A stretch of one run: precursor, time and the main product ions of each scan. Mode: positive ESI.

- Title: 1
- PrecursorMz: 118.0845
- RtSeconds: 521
117.957 3
118.088 100
END

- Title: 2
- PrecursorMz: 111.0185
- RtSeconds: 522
99.511 77
100.509 100
108.515 61
108.639 6
109.018 43
109.514 77
END

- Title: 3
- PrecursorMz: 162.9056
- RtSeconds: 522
114.960 52
122.061 43
144.013 32
162.909 100
END

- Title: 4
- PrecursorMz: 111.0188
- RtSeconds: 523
88.105 97
101.011 100
END

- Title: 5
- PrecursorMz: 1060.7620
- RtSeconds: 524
227.199 100
228.205 15
271.150 4
294.164 4
309.270 4
470.904 4
829.584 7
888.586 4
994.281 5
1060.777 24
END

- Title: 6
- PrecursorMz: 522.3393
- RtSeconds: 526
190.898 75
206.918 26
227.196 27
235.028 34
412.388 34
427.302 41
495.052 26
505.430 32
506.328 39
522.347 100
END

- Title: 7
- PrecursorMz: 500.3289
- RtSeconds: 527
178.879 5
183.191 8
188.899 8
190.898 5
227.201 58
228.201 30
285.815 6
369.219 5
472.835 9
500.328 100
END

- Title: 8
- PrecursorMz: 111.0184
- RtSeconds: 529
92.948 100
END

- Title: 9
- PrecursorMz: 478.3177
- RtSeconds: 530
227.201 37
253.043 71
254.049 56
309.101 44
310.107 40
340.288 36
365.166 35
366.175 32
421.225 45
478.319 100
END

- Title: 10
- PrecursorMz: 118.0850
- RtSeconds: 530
77.933 10
114.954 8
118.084 100
END

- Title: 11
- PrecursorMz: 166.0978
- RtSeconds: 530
110.074 18
124.086 24
150.081 15
166.095 100
END

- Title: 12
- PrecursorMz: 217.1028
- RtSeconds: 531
90.975 14
135.055 12
172.101 14
201.070 13
217.101 100
END

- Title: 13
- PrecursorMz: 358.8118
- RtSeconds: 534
132.981 20
162.062 21
190.900 100
191.042 22
203.065 26
208.915 22
272.174 21
336.750 34
356.285 32
357.193 23
END

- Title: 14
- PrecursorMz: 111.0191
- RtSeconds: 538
110.069 100
111.042 9
111.059 24
111.093 21
END

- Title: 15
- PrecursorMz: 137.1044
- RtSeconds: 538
136.047 46
136.085 100
137.069 70
END

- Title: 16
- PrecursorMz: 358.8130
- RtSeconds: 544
158.974 79
162.997 100
188.909 35
190.903 70
256.091 48
273.139 27
357.181 29
357.227 29
END

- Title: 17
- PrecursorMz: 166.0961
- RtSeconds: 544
124.087 100
125.107 22
150.070 18
166.095 81
END

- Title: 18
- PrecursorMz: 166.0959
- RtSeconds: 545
107.059 21
119.158 5
124.088 50
148.189 10
166.095 100
END

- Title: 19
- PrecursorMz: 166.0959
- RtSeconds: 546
124.088 35
166.097 100
END

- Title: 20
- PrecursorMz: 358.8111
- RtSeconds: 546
184.890 27
190.898 100
203.085 8
313.195 26
357.236 62
END

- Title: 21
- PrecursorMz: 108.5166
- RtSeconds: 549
108.056 100
END

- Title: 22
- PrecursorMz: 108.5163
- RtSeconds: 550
108.054 100
108.514 51
END

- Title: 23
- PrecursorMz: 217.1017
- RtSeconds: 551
148.933 15
158.043 14
177.078 13
198.074 10
200.930 8
217.103 100
END

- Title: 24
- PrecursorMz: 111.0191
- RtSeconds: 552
98.961 100
END

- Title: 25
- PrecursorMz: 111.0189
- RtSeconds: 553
110.072 31
111.053 14
111.091 100
END

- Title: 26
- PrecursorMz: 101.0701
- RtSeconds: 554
100.075 11
101.070 100
101.114 11
101.511 17
END

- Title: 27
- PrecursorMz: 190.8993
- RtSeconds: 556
88.095 20
123.948 82
161.095 100
162.104 97
172.885 67
172.936 74
190.898 56
END

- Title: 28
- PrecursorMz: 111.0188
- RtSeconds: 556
82.937 100
END

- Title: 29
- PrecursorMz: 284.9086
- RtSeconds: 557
149.131 27
166.062 34
233.899 51
239.135 37
241.119 29
244.879 20
261.892 100
263.894 28
279.903 51
283.248 44
END

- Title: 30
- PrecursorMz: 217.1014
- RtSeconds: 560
80.947 13
90.972 15
217.104 100
END

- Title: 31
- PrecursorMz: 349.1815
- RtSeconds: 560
162.909 23
226.950 6
252.127 16
347.120 13
347.167 12
349.179 100
END

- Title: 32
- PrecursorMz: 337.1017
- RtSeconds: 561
121.065 17
190.903 32
261.289 17
292.066 19
294.079 20
313.108 18
335.001 26
335.173 20
335.204 15
337.105 100
END

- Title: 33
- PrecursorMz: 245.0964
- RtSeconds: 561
123.079 21
162.940 14
188.090 11
245.098 100
END

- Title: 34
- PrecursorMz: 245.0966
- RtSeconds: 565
80.950 8
124.087 17
148.127 4
150.981 23
171.966 24
245.100 100
END

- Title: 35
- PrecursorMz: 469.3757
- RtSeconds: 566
133.036 19
197.983 19
226.947 16
287.174 16
298.004 19
301.899 16
301.979 19
303.156 22
332.100 19
469.380 100
END

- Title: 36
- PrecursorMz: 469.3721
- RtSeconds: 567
107.972 21
138.910 14
158.960 16
284.803 8
299.987 9
303.137 17
344.826 21
353.051 14
445.024 14
469.372 100
END

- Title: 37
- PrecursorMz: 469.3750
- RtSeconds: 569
268.796 10
286.160 13
287.172 9
330.111 16
374.017 12
467.321 13
467.351 12
469.375 100
END

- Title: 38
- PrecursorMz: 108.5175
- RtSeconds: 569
108.056 100
END

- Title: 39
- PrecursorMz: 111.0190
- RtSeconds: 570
86.061 78
100.014 100
END

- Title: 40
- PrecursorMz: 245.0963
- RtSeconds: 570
107.964 100
137.104 56
159.089 49
198.966 54
230.147 54
242.110 32
END

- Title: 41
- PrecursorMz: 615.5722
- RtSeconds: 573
118.093 5
119.091 5
166.107 5
213.992 5
274.897 6
301.279 6
379.888 5
463.039 7
573.889 5
615.580 100
END

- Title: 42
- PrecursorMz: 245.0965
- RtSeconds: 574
120.092 4
124.086 36
148.082 9
203.117 16
203.979 13
227.109 11
227.199 15
243.220 19
245.097 100
END

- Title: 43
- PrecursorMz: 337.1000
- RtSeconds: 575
151.094 21
158.959 14
170.031 14
200.857 18
202.064 15
250.966 4
335.236 18
337.102 100
END

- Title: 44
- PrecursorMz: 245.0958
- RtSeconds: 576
124.083 29
159.074 10
176.999 7
177.047 12
180.950 10
189.101 9
196.116 3
198.971 17
245.098 100
END

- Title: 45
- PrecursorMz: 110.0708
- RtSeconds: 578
88.506 20
99.515 22
108.515 22
110.070 100
END

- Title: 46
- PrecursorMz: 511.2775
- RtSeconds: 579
82.944 21
142.940 100
144.924 17
148.048 13
159.115 14
160.948 21
161.934 16
176.062 12
216.921 12
508.401 11
END

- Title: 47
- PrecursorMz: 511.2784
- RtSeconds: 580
142.937 100
143.938 9
160.951 8
185.880 8
203.178 9
206.881 8
254.247 9
256.825 7
451.445 8
470.389 9
END

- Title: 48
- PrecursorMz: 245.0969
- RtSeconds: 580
90.977 18
107.970 10
124.082 10
201.124 10
221.934 14
245.099 100
END

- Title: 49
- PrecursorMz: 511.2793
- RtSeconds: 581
142.936 100
174.928 11
254.145 15
254.244 22
310.314 10
322.974 13
465.782 12
509.443 10
509.510 16
511.278 14
END

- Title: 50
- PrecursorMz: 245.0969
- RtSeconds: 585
90.975 10
124.084 13
151.986 11
203.088 10
243.161 12
245.098 100
END

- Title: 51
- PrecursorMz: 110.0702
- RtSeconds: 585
108.517 18
110.068 100
END

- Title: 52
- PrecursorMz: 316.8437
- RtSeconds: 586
80.950 33
80.959 31
150.930 22
190.903 66
190.971 13
249.031 5
261.113 27
315.173 100
END

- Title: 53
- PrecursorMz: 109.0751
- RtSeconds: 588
108.083 15
109.076 100
END

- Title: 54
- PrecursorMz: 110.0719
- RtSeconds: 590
109.077 100
110.071 77
END

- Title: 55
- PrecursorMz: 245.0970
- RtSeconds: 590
132.034 17
174.098 20
245.097 100
END

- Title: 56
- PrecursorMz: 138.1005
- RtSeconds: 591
75.383 5
138.102 100
END

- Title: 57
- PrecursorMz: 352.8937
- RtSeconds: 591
90.980 43
132.989 34
187.006 36
216.922 100
217.049 12
226.939 60
286.904 5
294.092 34
END

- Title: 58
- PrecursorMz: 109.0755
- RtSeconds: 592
109.078 100
END

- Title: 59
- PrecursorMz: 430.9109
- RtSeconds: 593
158.964 35
182.892 14
194.985 13
226.951 100
226.996 15
229.788 10
294.954 22
305.863 18
429.039 21
429.292 26
END

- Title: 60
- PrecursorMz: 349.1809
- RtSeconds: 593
80.946 8
146.995 9
156.021 15
251.094 5
262.069 10
349.181 100
END

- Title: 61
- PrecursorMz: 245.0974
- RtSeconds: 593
108.078 14
124.114 16
163.098 15
165.115 22
199.985 17
203.154 23
204.127 13
205.068 12
245.098 100
END

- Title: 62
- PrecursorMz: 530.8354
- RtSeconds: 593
82.946 14
158.962 25
191.902 16
226.954 100
243.939 17
279.966 16
298.240 17
486.945 18
511.273 37
529.277 18
END

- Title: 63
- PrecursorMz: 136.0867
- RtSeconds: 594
134.079 36
136.089 100
END

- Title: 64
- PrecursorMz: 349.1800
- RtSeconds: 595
82.945 8
147.052 8
226.951 17
244.846 6
303.039 7
347.147 8
349.183 100
END

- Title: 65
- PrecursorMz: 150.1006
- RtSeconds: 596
108.074 14
150.101 100
END

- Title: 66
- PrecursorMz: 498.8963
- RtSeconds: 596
158.965 54
169.033 15
226.949 100
284.821 12
294.945 11
300.889 15
328.942 11
329.783 13
382.825 18
430.884 11
END

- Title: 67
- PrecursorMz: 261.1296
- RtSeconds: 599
181.890 21
188.915 22
210.916 30
224.903 24
237.912 25
238.920 35
239.919 20
243.928 38
254.879 27
261.131 100
END

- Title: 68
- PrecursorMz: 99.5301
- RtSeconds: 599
79.017 50
80.018 4
87.004 13
88.022 100
89.002 8
91.030 12
96.012 4
97.008 17
97.029 92
98.007 7
END

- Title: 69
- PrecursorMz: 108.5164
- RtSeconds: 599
86.005 30
87.003 100
89.959 40
90.949 49
96.009 75
97.930 17
97.992 40
98.016 65
END

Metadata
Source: Homo sapiens
MS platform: maXis
Extract: ethanol-water 1:1
Clinical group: healthy
Material: facial skin swab
Method: C18 reverse phase, ESI positive, maXis
Project: Shiseido skin samples
